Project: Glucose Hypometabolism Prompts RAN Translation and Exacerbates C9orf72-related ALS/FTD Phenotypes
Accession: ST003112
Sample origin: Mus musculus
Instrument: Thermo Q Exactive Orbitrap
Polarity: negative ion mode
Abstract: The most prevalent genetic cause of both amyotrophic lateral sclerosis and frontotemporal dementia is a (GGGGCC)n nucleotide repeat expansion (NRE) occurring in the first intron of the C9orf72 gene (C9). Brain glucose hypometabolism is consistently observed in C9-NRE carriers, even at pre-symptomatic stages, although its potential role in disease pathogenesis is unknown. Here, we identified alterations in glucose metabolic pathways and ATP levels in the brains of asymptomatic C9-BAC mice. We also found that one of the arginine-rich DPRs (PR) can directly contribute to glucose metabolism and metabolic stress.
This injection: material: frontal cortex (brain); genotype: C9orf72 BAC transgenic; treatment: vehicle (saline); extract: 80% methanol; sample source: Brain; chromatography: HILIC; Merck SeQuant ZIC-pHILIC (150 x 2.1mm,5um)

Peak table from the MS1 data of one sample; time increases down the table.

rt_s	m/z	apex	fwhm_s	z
627	151.026	2.8e4	36	-
627	269.014	2.4e4	8	-
628	199.001	1.1e5	8	-
628	364.092	9.2e4	14	-
628	187.061	8.2e4	27	-
628	168.043	6.4e4	8	-
628	697.094	6.2e4	11	-
628	127.897	4.5e4	58	-
628	166.029	4.1e4	7	-
628	202.072	3.8e4	7	-
628	166.975	3.7e4	11	-
628	119.025	3.6e4	21	-
628	199.170	3.3e4	8	-
628	115.051	2.3e4	17	-
629	314.018	2.0e5	17	-
629	315.050	1.2e5	17	-
629	401.946	7.0e4	8	-
629	388.085	3.6e4	7	-
629	263.041	3.3e4	7	-
629	109.029	2.5e4	8	-
629	139.999	2.3e4	15	-
630	263.070	1.5e5	11	-
630	125.900	8.3e4	22	-
630	173.082	7.0e4	18	-
630	157.006	6.1e4	40	-
630	500.125	5.5e4	11	-
630	207.030	4.9e4	28	-
630	543.015	3.7e4	7	-
630	215.056	3.5e4	8	-
630	149.944	3.5e4	7	-
630	237.008	3.4e4	11	-
630	127.999	3.4e4	34	-
630	160.061	3.0e4	13	-
630	279.076	2.8e4	17	-
630	329.124	2.7e4	13	-
632	299.969	2.6e5	15	-
632	264.108	6.8e4	13	-
632	159.066	6.7e4	51	-
632	418.000	4.0e4	8	-
632	189.077	4.0e4	31	-
632	164.035	3.6e4	51	-
632	129.092	2.7e4	13	-
632	182.045	2.7e4	8	-
632	191.010	2.6e4	8	-
632	119.069	2.4e4	19	-
632	341.979	2.1e4	7	-
633	122.025	1.8e5	10	-
633	140.986	3.6e4	23	-
633	453.927	3.6e4	11	-
633	336.105	3.2e4	12	-
633	281.015	3.0e4	11	-
633	357.939	2.9e4	10	-
633	203.023	2.8e4	13	-
633	170.082	2.4e4	11	-
633	116.928	2.2e4	16	-
634	298.971	2.5e5	15	1
634	540.053	1.8e5	12	1
634	194.906	1.4e5	19	-
634	305.062	1.4e5	9	-
634	787.116	1.0e5	11	1
634	184.061	9.8e4	40	-
634	72.993	7.4e4	39	-
634	154.947	6.3e4	18	-
634	116.046	5.2e4	11	-
634	179.035	4.9e4	36	-
634	143.046	4.6e4	25	-
634	166.054	4.3e4	24	-
634	202.026	2.9e4	10	-
634	284.267	2.8e4	16	-
634	266.051	2.7e4	6	-
634	203.056	2.6e4	19	-
634	431.091	2.6e4	7	-
634	132.043	2.4e4	9	-
634	320.062	2.4e4	11	-
634	238.108	2.4e4	17	-
634	142.014	2.3e4	11	-
635	319.026	2.0e5	16	1
635	323.073	1.9e5	10	-
635	305.011	1.8e5	10	-
635	381.031	1.5e5	11	-
635	248.041	5.1e4	6	-
635	130.014	5.0e4	28	-
635	95.025	4.8e4	25	-
635	247.990	4.7e4	9	-
635	120.012	4.3e4	33	-
635	108.045	4.0e4	29	-
635	378.097	3.5e4	9	-
635	417.126	3.4e4	6	-
635	115.015	3.4e4	17	-
635	201.077	3.2e4	21	-
635	157.062	2.9e4	23	-
635	122.976	2.9e4	16	-
635	213.049	2.9e4	7	-
635	73.570	2.9e4	9	-
635	229.071	2.8e4	16	-
635	116.983	2.6e4	12	-
635	214.832	2.6e4	10	-
635	327.057	2.4e4	12	-
635	172.061	1.8e4	12	-
635	450.948	1.8e4	11	-
637	256.049	1.4e5	27	-
637	173.957	9.9e4	12	-
637	140.071	9.1e4	41	-
637	365.036	7.6e4	15	-
637	253.031	6.9e4	17	-
637	234.033	5.9e4	17	-
637	110.976	5.3e4	9	-
637	382.995	5.3e4	21	-
637	151.061	4.9e4	31	-
637	272.883	4.3e4	13	-
637	384.050	4.1e4	12	-
637	236.953	3.3e4	15	-
637	405.091	3.1e4	5	-
637	195.906	3.1e4	15	-
637	877.157	2.9e4	9	-
637	158.910	2.7e4	18	-
637	250.057	2.7e4	5	-
637	155.071	2.5e4	19	-
637	166.022	2.5e4	33	-
637	286.050	2.3e4	5	-
637	191.039	2.3e4	13	-
637	161.035	2.1e4	13	-
637	192.066	2.1e4	17	-
637	155.008	2.1e4	7	-
638	232.979	2.2e5	13	-
638	99.006	2.2e5	19	-
638	440.155	1.5e5	9	-
638	174.954	5.9e4	15	-
638	144.006	5.5e4	28	-
638	185.082	4.9e4	51	-
638	115.076	4.5e4	67	-
638	440.946	4.1e4	15	-
638	399.064	3.6e4	5	-
638	132.982	3.4e4	13	-
638	347.025	3.3e4	6	-
638	212.834	2.8e4	10	-
638	237.950	2.5e4	11	-
638	321.047	2.2e4	9	-
638	138.987	2.1e4	10	-
639	296.051	1.6e5	9	-
639	361.045	1.5e5	11	-
639	231.098	1.1e5	19	-
639	321.130	7.5e4	11	-
639	313.931	6.5e4	13	-
639	174.992	6.4e4	21	-
639	466.123	3.7e4	21	-
639	161.057	3.2e4	16	-
639	362.969	3.1e4	15	-
639	130.998	3.0e4	21	-
639	150.019	2.9e4	21	-
639	250.986	2.9e4	19	-
639	523.154	2.2e4	6	-
640	429.104	2.0e5	7	-
640	465.990	1.2e5	9	1
640	364.984	1.1e5	18	-
640	451.086	8.2e4	9	-
640	404.059	6.8e4	10	-
640	295.078	6.0e4	6	-
640	356.103	5.3e4	13	-
640	395.999	3.8e4	7	-
640	168.030	3.1e4	23	-
640	312.025	2.3e4	6	-
640	168.066	2.0e4	10	-
642	122.025	1.7e5	19	-
642	186.038	5.9e4	6	-
642	318.022	3.7e4	11	-
642	119.038	3.6e4	17	-
642	148.061	3.5e4	6	-
642	556.165	3.3e4	5	-
642	123.045	3.0e4	18	-
642	113.061	2.8e4	18	-
642	357.067	2.4e4	6	-
642	179.045	2.3e4	20	-
643	275.054	8.0e4	8	-
643	104.031	6.3e4	5	-
643	268.901	5.0e4	6	-
643	190.051	5.0e4	16	-
643	154.087	4.9e4	24	-
643	215.046	4.5e4	9	-
643	406.902	2.8e4	16	-
643	87.045	2.3e4	21	-
644	454.170	2.0e5	7	-
644	272.007	1.7e5	7	-
644	181.966	1.1e5	7	-
644	287.911	8.6e4	7	-
644	442.962	6.5e4	17	-
644	355.977	6.0e4	10	-
644	274.004	5.5e4	6	-
644	105.032	4.7e4	11	-
644	299.102	4.6e4	8	-
644	413.080	4.1e4	7	-
644	364.888	4.1e4	5	-
644	239.899	4.0e4	5	-
644	176.056	3.8e4	23	-
644	163.991	3.6e4	5	-
644	257.176	3.0e4	28	-
644	329.015	2.9e4	34	-
645	288.909	2.6e5	8	-
645	377.085	1.6e5	8	-
645	212.928	1.5e5	7	-
